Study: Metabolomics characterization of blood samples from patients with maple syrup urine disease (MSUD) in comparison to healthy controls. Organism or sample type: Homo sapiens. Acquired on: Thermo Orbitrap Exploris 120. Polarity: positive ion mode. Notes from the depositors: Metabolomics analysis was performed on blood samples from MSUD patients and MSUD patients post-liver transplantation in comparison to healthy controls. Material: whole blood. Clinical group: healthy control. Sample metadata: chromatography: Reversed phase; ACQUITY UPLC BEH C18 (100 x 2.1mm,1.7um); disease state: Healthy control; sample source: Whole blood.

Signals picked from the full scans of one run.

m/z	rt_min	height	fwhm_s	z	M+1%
213.1485	1.82	2.0e5	10	-	-
296.2301	1.82	1.9e5	8	-	-
383.2427	1.82	1.8e5	11	-	-
518.3235	1.82	1.7e5	3	-	-
258.2791	1.82	1.2e5	2	-	-
419.2035	1.82	1.1e5	2	-	-
386.3265	1.83	4.3e5	3	-	-
688.4562	1.83	2.8e5	2	-	-
478.3109	1.83	2.5e5	2	-	-
365.2319	1.83	1.9e5	12	-	-
423.3300	1.83	1.9e5	3	-	-
484.2567	1.83	1.8e5	9	-	-
277.1282	1.83	1.7e5	4	-	-
300.2169	1.83	1.5e5	6	-	-
364.2330	1.83	1.4e5	5	-	-
458.2750	1.83	1.4e5	7	-	-
349.1987	1.83	1.3e5	2	-	-
258.2064	1.83	1.3e5	2	-	-
361.2221	1.83	1.3e5	3	-	-
379.2091	1.83	1.2e5	4	-	-
435.2346	1.83	1.2e5	2	-	-
170.0965	1.83	1.1e5	2	-	-
312.2170	1.83	1.0e5	2	-	-
890.6479	1.83	2.5e5	4	-	-
195.1379	1.83	2.4e5	12	-	-
330.3368	1.83	2.2e5	3	-	-
493.2627	1.83	1.5e5	8	-	-
91.5047	1.84	2.0e5	9	-	-
126.9721	1.84	1.9e5	14	-	-
440.1984	1.84	1.7e5	2	-	-
158.9861	1.84	1.5e5	13	-	-
233.1173	1.84	1.2e5	2	-	-
537.3384	1.84	3.6e5	4	-	-
268.1544	1.84	3.5e5	4	-	-
269.1285	1.84	3.4e5	8	-	-
721.3838	1.84	1.9e5	2	-	-
350.2174	1.84	1.8e5	3	-	-
779.4290	1.84	1.5e5	3	-	-
405.2846	1.84	7.3e5	5	1	19
99.0139	1.84	6.2e5	2	-	-
443.2404	1.84	4.6e5	8	-	-
450.3425	1.84	2.6e5	5	-	-
416.2642	1.84	2.5e5	10	-	-
404.2643	1.84	2.4e5	10	-	-
286.6253	1.84	1.6e5	4	-	-
299.1101	1.84	1.6e5	4	-	-
534.2831	1.84	1.5e5	5	-	-
296.1856	1.84	1.5e5	4	-	-
401.1570	1.84	1.2e5	2	-	-
526.3141	1.85	4.4e5	13	1	28
857.4692	1.85	2.2e5	2	-	-
273.2536	1.85	2.0e5	3	-	-
757.1531	1.85	1.9e5	1	-	-
266.1517	1.85	1.5e5	2	-	-
223.0966	1.85	1.3e5	4	-	-
132.0353	1.85	1.1e5	7	-	-
284.3311	1.85	4.1e5	3	-	-
194.0812	1.85	3.7e5	4	-	-
250.1777	1.85	3.1e5	4	-	-
946.3143	1.85	2.8e5	2	-	-
412.3419	1.85	2.2e5	3	-	-
281.2951	1.85	1.9e5	3	-	-
326.3781	1.85	1.9e5	2	-	-
577.8221	1.85	1.6e5	8	-	-
155.9933	1.85	1.5e5	4	-	-
120.0257	1.85	1.4e5	13	-	-
353.1953	1.85	1.2e5	2	-	-
433.2187	1.85	1.2e5	3	-	-
432.2957	1.85	1.2e5	7	-	-
307.1903	1.85	1.1e5	4	-	-
103.0504	1.85	1.1e5	2	-	-
757.0518	1.85	1.1e5	2	-	-
193.1587	1.85	1.1e5	3	-	-
452.3736	1.86	1.3e6	3	1	27
450.3579	1.86	8.0e5	3	1	29
279.0933	1.86	6.8e5	4	1	25
304.2999	1.86	6.1e5	3	-	-
534.3191	1.86	4.2e5	5	-	-
113.0169	1.86	4.0e5	17	-	-
476.3735	1.86	2.8e5	3	-	-
332.3312	1.86	2.8e5	3	-	-
90.0085	1.86	2.3e5	7	-	-
463.2331	1.86	2.2e5	7	-	-
374.2536	1.86	2.1e5	11	-	-
414.2850	1.86	1.9e5	11	-	-
408.2590	1.86	1.9e5	6	-	-
342.2276	1.86	1.8e5	10	-	-
430.2799	1.86	1.8e5	12	-	-
352.2250	1.86	1.8e5	3	-	-
446.3113	1.86	1.8e5	13	-	-
714.5597	1.86	1.7e5	4	-	-
272.1282	1.86	1.6e5	4	-	-
500.2767	1.86	1.6e5	1	-	-
211.1692	1.86	1.5e5	6	-	-
412.2696	1.86	1.5e5	8	-	-
416.3006	1.86	1.4e5	12	-	-
108.0231	1.86	1.3e5	13	-	-
558.3167	1.86	1.2e5	3	-	-
456.2957	1.86	1.2e5	10	-	-
99.0137	1.86	7.5e5	1	-	-
130.5218	1.86	4.3e5	18	-	-
388.2694	1.86	2.4e5	10	-	-
98.0137	1.86	2.4e5	17	-	-
540.3026	1.86	1.5e5	9	-	-
309.3264	1.86	1.5e5	2	-	-
271.1904	1.86	1.3e5	4	-	-
111.5221	1.87	6.5e5	16	-	-
402.3487	1.87	4.5e5	3	-	-
213.6004	1.87	2.6e5	8	-	-
550.2336	1.87	2.5e5	4	-	-
535.3227	1.87	2.4e5	4	-	-
757.4022	1.87	1.4e5	1	-	-
757.3523	1.87	1.4e5	2	-	-
497.3435	1.87	1.1e5	10	-	-
492.2724	1.87	1.1e5	3	-	-
97.5145	1.87	5.7e5	18	-	-
132.5313	1.87	4.0e5	21	-	-
472.2391	1.87	2.8e5	4	-	-
309.2061	1.87	2.1e5	12	-	-
293.2112	1.87	1.6e5	18	-	-
356.2432	1.87	1.5e5	9	-	-
507.2602	1.87	1.3e5	3	-	-
151.0754	1.87	1.3e5	4	-	-
167.9985	1.88	2.6e5	18	-	-
255.1591	1.88	2.5e5	14	-	-
372.2744	1.88	2.2e5	13	-	-
500.3221	1.88	1.1e5	8	-	-
213.1459	1.88	1.0e5	2	-	-
414.3578	1.88	9.0e5	3	1	32
99.0138	1.88	6.2e5	2	-	-
450.3215	1.88	4.7e5	4	1	29
83.0605	1.88	2.4e5	13	-	-
560.3343	1.88	2.3e5	5	-	-
311.2217	1.88	1.9e5	11	-	-
432.3108	1.88	1.9e5	5	-	-
178.9907	1.88	1.7e5	12	-	-
841.6697	1.88	1.7e5	2	-	-
688.6846	1.88	1.3e5	2	-	-
109.5243	1.88	1.3e5	15	-	-
360.2745	1.88	1.2e5	8	-	-
204.1230	1.88	9.4e4	6	-	-
454.3892	1.88	1.3e6	2	1	30
295.2268	1.88	1.1e6	9	-	-
313.2373	1.88	5.7e5	8	-	-
378.2405	1.88	4.8e5	4	-	-
470.2416	1.88	4.7e5	4	2	41
195.9934	1.88	4.3e5	20	-	-
358.3679	1.88	3.0e5	2	1	32
112.5197	1.88	2.6e5	4	-	-
192.1383	1.88	2.4e5	4	-	-
400.2698	1.88	2.3e5	9	-	-
440.3735	1.88	2.2e5	2	-	-
430.3892	1.88	2.1e5	3	-	-
370.2589	1.88	2.1e5	8	-	-
478.2572	1.88	2.1e5	9	-	-
421.1989	1.88	1.8e5	4	-	-
538.3507	1.88	1.7e5	5	-	-
420.2590	1.88	1.6e5	6	-	-
442.2799	1.88	1.5e5	11	-	-
568.3149	1.89	6.4e5	8	-	-
369.2037	1.89	5.6e5	4	1	16
479.2470	1.89	5.1e5	4	2	50
556.3147	1.89	4.9e5	6	2	57
131.9744	1.89	4.4e5	17	-	-
577.3201	1.89	2.4e5	8	-	-
376.3057	1.89	2.3e5	3	-	-
402.2850	1.89	2.3e5	5	-	-
277.2162	1.89	1.9e5	13	-	-
486.3064	1.89	1.6e5	7	-	-
283.1904	1.89	1.5e5	11	-	-
493.2621	1.89	1.5e5	3	-	-
209.1172	1.89	1.2e5	4	-	-
265.1799	1.89	1.2e5	2	-	-
241.1799	1.89	1.2e5	4	-	-
505.2766	1.89	1.2e5	5	-	-
215.1641	1.89	1.1e5	2	-	-
482.3242	1.89	1.1e5	3	-	-
89.0084	1.89	9.5e4	2	-	-
119.0138	1.89	5.1e5	16	-	-
779.6101	1.89	2.1e5	5	-	-
430.3163	1.89	2.0e5	11	-	-
444.2955	1.89	2.0e5	10	-	-
396.2744	1.89	1.7e5	5	-	-
385.1676	1.89	1.5e5	5	-	-
255.2318	1.89	1.2e5	7	-	-
407.2404	1.90	2.9e5	6	-	-
358.2588	1.90	1.9e5	14	-	-
567.3069	1.90	1.7e5	9	-	-
485.2473	1.90	1.5e5	2	-	-
492.2546	1.90	1.4e5	4	-	-
458.3114	1.90	1.4e5	10	-	-
223.1692	1.90	1.3e5	16	-	-
367.2476	1.90	1.3e5	9	-	-
342.2639	1.90	1.3e5	10	-	-
559.2906	1.90	9.8e4	2	-	-
496.3399	1.90	3.9e5	15	-	-
423.2145	1.90	1.8e5	6	-	-
539.2944	1.90	1.5e5	5	-	-
555.3068	1.90	1.5e5	6	-	-
426.2853	1.90	1.3e5	10	-	-
